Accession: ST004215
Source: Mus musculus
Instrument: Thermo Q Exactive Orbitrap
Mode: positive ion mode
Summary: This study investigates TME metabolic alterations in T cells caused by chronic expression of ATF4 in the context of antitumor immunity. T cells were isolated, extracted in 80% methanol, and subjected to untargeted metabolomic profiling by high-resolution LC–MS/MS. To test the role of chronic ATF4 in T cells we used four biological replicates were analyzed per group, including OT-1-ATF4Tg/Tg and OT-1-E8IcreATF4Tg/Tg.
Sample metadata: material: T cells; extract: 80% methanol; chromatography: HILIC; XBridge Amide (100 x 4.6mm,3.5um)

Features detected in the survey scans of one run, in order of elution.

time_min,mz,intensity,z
8.13,301.284,2.7e5,1
8.13,132.084,1.2e5,-
8.13,312.264,5.0e4,-
8.13,269.222,4.5e4,-
8.13,218.150,3.5e4,-
8.13,172.851,3.0e4,-
8.16,214.191,2.1e5,-
8.16,118.082,1.9e5,-
8.16,449.348,1.6e5,1
8.16,264.243,6.0e4,-
8.16,372.231,5.8e4,-
8.16,118.093,5.0e4,-
8.16,362.360,3.4e4,-
8.16,418.363,3.3e4,-
8.16,239.139,2.5e4,-
8.18,132.097,5.6e5,-
8.18,271.238,3.0e5,1
8.18,201.160,1.5e5,-
8.18,388.316,4.9e4,-
8.18,279.170,2.6e4,-
8.21,434.312,3.8e5,1
8.21,144.102,2.9e5,-
8.21,118.090,1.8e5,1
8.21,237.232,1.4e5,-
8.21,118.092,9.8e4,-
8.21,224.175,5.2e4,-
8.21,112.076,4.7e4,-
8.21,512.489,3.4e4,-
8.21,154.122,2.6e4,-
8.21,301.212,2.3e4,-
8.24,140.068,4.7e5,-
8.24,162.076,4.3e5,1
8.24,118.082,1.8e5,-
8.24,166.107,5.0e4,-
8.24,99.092,4.3e4,-
8.24,235.165,4.1e4,-
8.24,177.136,3.5e4,-
8.24,137.065,3.3e4,-
8.24,220.941,3.3e4,-
8.24,75.063,2.6e4,-
8.27,241.191,1.9e5,-
8.27,255.243,1.5e5,1
8.27,332.254,9.7e4,-
8.27,263.244,7.9e4,-
8.27,375.248,7.5e4,-
8.27,97.076,5.8e4,-
8.27,202.144,5.5e4,-
8.27,166.093,4.9e4,-
8.27,178.086,3.9e4,-
8.27,183.124,2.8e4,-
8.30,215.175,6.8e5,1
8.30,78.956,1.4e5,-
8.30,251.196,1.1e5,-
8.30,174.149,1.1e5,-
8.30,121.974,4.8e4,-
8.30,132.061,4.8e4,-
8.30,336.300,4.7e4,-
8.30,138.919,4.2e4,-
8.30,116.107,4.0e4,-
8.30,106.069,3.4e4,-
8.30,156.138,3.3e4,-
8.30,124.076,3.3e4,-
8.30,169.061,2.7e4,-
8.32,160.901,1.6e5,-
8.32,144.927,1.5e5,-
8.32,118.095,3.2e4,-
8.32,183.061,3.1e4,-
8.32,130.123,2.9e4,-
8.35,299.043,1.7e5,-
8.35,108.081,1.5e5,-
8.35,118.101,4.9e4,-
8.35,212.139,2.6e4,-
8.38,133.099,2.5e5,-
8.38,214.191,1.2e5,-
8.38,267.194,1.1e5,-
8.38,315.017,8.6e4,-
8.38,122.946,8.5e4,-
8.38,283.070,6.7e4,-
8.38,275.196,4.2e4,-
8.38,144.982,3.5e4,-
8.38,140.001,2.9e4,-
8.41,548.417,1.4e5,-
8.41,174.162,1.1e5,-
8.41,119.083,8.7e4,-
8.41,297.228,5.4e4,-
8.41,231.218,4.9e4,-
8.41,257.233,4.6e4,-
8.41,184.045,3.4e4,-
8.41,105.070,2.9e4,-
8.41,201.087,2.6e4,-
8.44,244.215,1.7e5,2
8.44,146.170,6.1e4,-
8.44,213.207,4.4e4,-
8.44,245.233,3.9e4,-
8.44,215.102,3.7e4,-
8.44,161.993,3.6e4,-
8.46,130.098,1.7e5,-
8.46,215.223,9.7e4,-
8.46,209.092,8.6e4,-
8.46,332.956,6.9e4,-
8.46,224.139,5.4e4,-
8.46,259.892,4.5e4,-
8.46,96.056,4.4e4,-
8.46,243.918,4.4e4,-
8.46,195.149,3.9e4,-
8.46,164.045,3.3e4,-
8.46,300.228,3.2e4,-
8.49,310.974,1.3e5,-
8.49,162.112,1.2e5,-
8.49,140.143,7.8e4,-
8.49,242.186,6.7e4,-
8.49,186.162,6.4e4,-
8.49,272.185,6.4e4,-
8.49,73.076,4.9e4,-
8.49,193.133,4.9e4,-
8.49,326.948,4.7e4,-
8.49,203.932,3.8e4,-
8.49,290.196,3.8e4,-
8.49,137.065,3.5e4,-
8.49,140.082,3.4e4,-
8.49,142.086,3.3e4,-
8.49,272.150,3.2e4,-
8.49,183.149,3.1e4,-
8.49,218.150,3.0e4,-
8.49,148.060,2.9e4,-
8.52,185.173,7.0e4,-
8.52,166.093,5.2e4,-
8.52,165.054,2.7e4,-
8.55,147.162,1.4e5,-
8.55,146.171,8.7e4,-
8.55,112.112,8.0e4,-
8.55,302.114,4.1e4,-
8.55,451.962,4.1e4,-
8.55,222.123,3.6e4,-
8.55,133.110,3.3e4,-
8.55,195.160,3.3e4,-
8.55,290.207,3.1e4,-
8.55,231.124,3.0e4,-
8.55,473.944,2.9e4,-
8.57,229.227,6.8e5,1
8.57,261.088,5.2e5,-
8.57,129.139,4.2e5,-
8.57,364.120,2.5e5,-
8.57,189.030,2.2e5,-
8.57,126.017,1.9e5,-
8.57,104.107,1.6e5,-
8.57,190.107,1.4e5,-
8.57,204.226,9.2e4,-
8.57,489.135,7.7e4,-
8.57,297.158,7.3e4,-
8.57,138.055,7.1e4,-
8.57,313.248,6.3e4,-
8.57,74.071,6.0e4,-
8.57,386.102,5.3e4,-
8.57,256.132,5.2e4,-
8.57,527.090,4.6e4,-
8.57,144.048,4.1e4,-
8.60,511.116,4.8e4,-
8.60,216.142,2.4e4,-
8.63,141.066,6.3e5,1
8.63,188.176,4.8e5,-
8.63,354.168,1.3e5,-
8.63,243.101,1.2e5,-
8.63,225.207,1.0e5,-
8.63,229.191,8.5e4,-
8.63,184.133,8.5e4,-
8.63,202.107,4.8e4,-
8.63,180.077,4.4e4,-
8.63,149.007,4.0e4,-
8.63,201.087,3.4e4,-
8.66,88.076,4.8e5,-
8.66,236.149,2.2e5,-
8.66,273.018,2.0e5,-
8.66,169.986,1.9e5,-
8.66,133.107,1.8e5,-
8.66,132.085,1.5e5,-
8.66,116.066,1.4e5,-
8.66,269.186,1.4e5,-
8.66,308.217,7.9e4,-
8.66,159.168,7.3e4,-
8.66,295.000,6.9e4,-
8.66,143.118,6.8e4,-
8.66,126.040,5.9e4,-
8.66,165.973,5.0e4,-
8.66,378.046,4.5e4,-
8.66,188.164,4.2e4,-
8.66,222.112,4.2e4,-
8.66,126.031,4.0e4,-
8.66,130.106,3.9e4,-
8.66,144.046,3.7e4,-
8.66,185.059,3.7e4,-
8.66,416.003,3.3e4,-
8.66,180.102,3.0e4,-
8.69,132.108,5.2e5,-
8.69,126.026,3.2e5,-
8.69,126.017,2.8e5,-
8.69,398.032,2.3e5,-
8.69,126.028,1.1e5,-
8.69,149.999,8.2e4,-
8.69,156.149,7.2e4,-
